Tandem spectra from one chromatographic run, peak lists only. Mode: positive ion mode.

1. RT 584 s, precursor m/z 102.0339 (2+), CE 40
56.9651:999 58.5048:88 59.0608:53 60.0448:335 61.0399:63 67.5100:496 76.5151:438 79.0179:268 85.5205:114 88.0231:374

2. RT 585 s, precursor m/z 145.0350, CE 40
60.9580:71 62.9294:597 81.0144:72 84.9597:170 90.0201:114 97.0076:353 102.9705:74 118.0651:208 121.9661:809 122.0192:999

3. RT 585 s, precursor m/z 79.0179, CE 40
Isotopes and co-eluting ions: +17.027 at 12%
52.0185:353 54.9843:183 56.0453:190 56.9653:458 60.0447:999 61.0397:261 61.7841:217 63.9980:181 64.3031:249 66.9897:190

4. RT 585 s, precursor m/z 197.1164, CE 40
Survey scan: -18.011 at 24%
53.9397:198 72.9372:176 74.9309:999 103.0815:184 113.9634:241 126.9557:209 131.9740:317 144.9648:180 150.8713:173 171.9383:198

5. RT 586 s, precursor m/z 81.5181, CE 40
54.0341:238 56.9651:999 69.9044:133

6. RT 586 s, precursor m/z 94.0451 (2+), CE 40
59.5213:173 68.5265:142 71.0291:999 71.5297:118 72.0279:71 80.0343:496 80.5350:83 82.5372:93

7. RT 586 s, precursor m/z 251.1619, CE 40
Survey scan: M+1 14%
53.4128:851 54.1550:761 81.6139:815 90.8047:823 115.8656:834 123.6185:966 140.8977:764 201.5028:999

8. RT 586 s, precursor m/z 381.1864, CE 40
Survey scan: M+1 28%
63.2552:804 72.8068:754 83.1040:715 101.4228:685 131.1404:664 162.2752:731 177.2923:711 381.1915:999

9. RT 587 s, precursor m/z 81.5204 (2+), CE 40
54.0341:270 56.9650:999 67.5098:312 76.5151:767 83.8706:179 95.0813:214 115.6936:187 119.4179:171 120.5897:168 131.7493:166

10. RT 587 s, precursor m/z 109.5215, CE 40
72.9371:67 86.0066:53 87.0040:999 96.0095:271

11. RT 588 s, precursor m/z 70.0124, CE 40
69.0449:999 70.0289:57 70.0396:38 70.0482:72 70.0652:145

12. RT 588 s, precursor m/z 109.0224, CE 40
72.9371:48 77.9985:42 86.0065:113 87.0040:999 96.0095:264

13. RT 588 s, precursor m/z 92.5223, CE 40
76.7807:971 77.2149:999

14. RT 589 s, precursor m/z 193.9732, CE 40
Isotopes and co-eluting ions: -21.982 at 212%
53.3038:85 58.0653:101 61.6148:88 67.3369:93 69.4236:82 72.5761:102 87.7583:92 135.0436:999

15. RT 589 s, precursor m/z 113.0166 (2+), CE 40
89.0022:577 90.0006:245 90.9478:88 91.0012:120 98.0073:999 98.5085:92 99.0061:304 117.9591:243 135.9697:80 137.9681:71

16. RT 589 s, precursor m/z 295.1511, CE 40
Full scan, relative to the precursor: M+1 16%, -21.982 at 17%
82.9451:452 123.0413:999 281.1382:416 295.1522:757

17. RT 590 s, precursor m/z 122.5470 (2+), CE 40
56.9651:850 58.5048:102 67.5100:398 70.0126:79 76.5152:389 79.0179:818 85.5206:53 88.0231:999 97.0285:95 99.5310:57

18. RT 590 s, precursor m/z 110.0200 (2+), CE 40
72.9371:44 86.5057:45 87.0040:999 87.5055:47 96.0095:267 98.5121:57 113.9635:290 131.9741:181

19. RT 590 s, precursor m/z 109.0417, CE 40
72.9371:40 77.9987:53 86.0066:114 87.0040:999 96.0095:219

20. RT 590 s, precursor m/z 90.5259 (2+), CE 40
56.9651:999 67.5100:200 76.5151:470 88.0232:145 109.6979:92 125.3471:86 139.2606:86 173.2100:90

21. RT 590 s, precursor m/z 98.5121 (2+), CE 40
53.5222:141 56.0498:164 56.9652:999 57.0450:683 72.0445:181 87.0040:782 100.7112:147 113.9638:286 131.9741:227 133.0323:130

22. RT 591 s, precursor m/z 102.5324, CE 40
56.9651:999 61.0398:71 79.0180:235 88.0232:336 97.0282:43

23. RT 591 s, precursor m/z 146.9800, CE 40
62.9294:53 64.9275:665 70.9317:41 84.9600:56 97.0078:87 104.9078:47 123.9643:999 124.0152:421 142.0253:163

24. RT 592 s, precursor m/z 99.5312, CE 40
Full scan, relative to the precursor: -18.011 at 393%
55.0184:442 56.9652:999 72.0443:580 83.0126:608 83.0855:438

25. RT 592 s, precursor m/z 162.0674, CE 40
67.0676:161 84.9596:999 111.9437:148 116.9663:600 139.9826:642 140.0300:451

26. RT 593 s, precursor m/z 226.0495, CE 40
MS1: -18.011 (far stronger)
56.9652:68 84.9597:999 102.9705:213 116.9720:394 117.9795:507 161.9700:73 162.0073:170

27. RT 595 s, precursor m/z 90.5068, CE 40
50.2668:90 56.9652:999 63.5776:71 67.5100:175 69.7241:79 76.5152:348 85.5206:114 88.0235:147

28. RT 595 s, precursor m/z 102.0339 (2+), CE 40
56.9651:999 58.5049:132 60.0448:379 61.0398:91 67.5100:385 76.5153:448 79.0179:323 85.5206:93 88.0231:407

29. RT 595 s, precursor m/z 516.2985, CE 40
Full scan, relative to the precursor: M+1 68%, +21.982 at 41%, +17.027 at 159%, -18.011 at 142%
59.0393:420 95.0855:503 98.0524:444 105.0695:688 117.0695:470 209.1313:714 337.2499:537 462.2659:999

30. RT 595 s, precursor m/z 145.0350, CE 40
56.9650:61 60.9580:79 62.9293:677 78.9970:72 81.0144:74 84.9597:169 90.0198:117 97.0078:288 121.9662:929 122.0192:999

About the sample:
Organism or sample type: Canis lupus familiaris
MS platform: Thermo Q Exactive Orbitrap
This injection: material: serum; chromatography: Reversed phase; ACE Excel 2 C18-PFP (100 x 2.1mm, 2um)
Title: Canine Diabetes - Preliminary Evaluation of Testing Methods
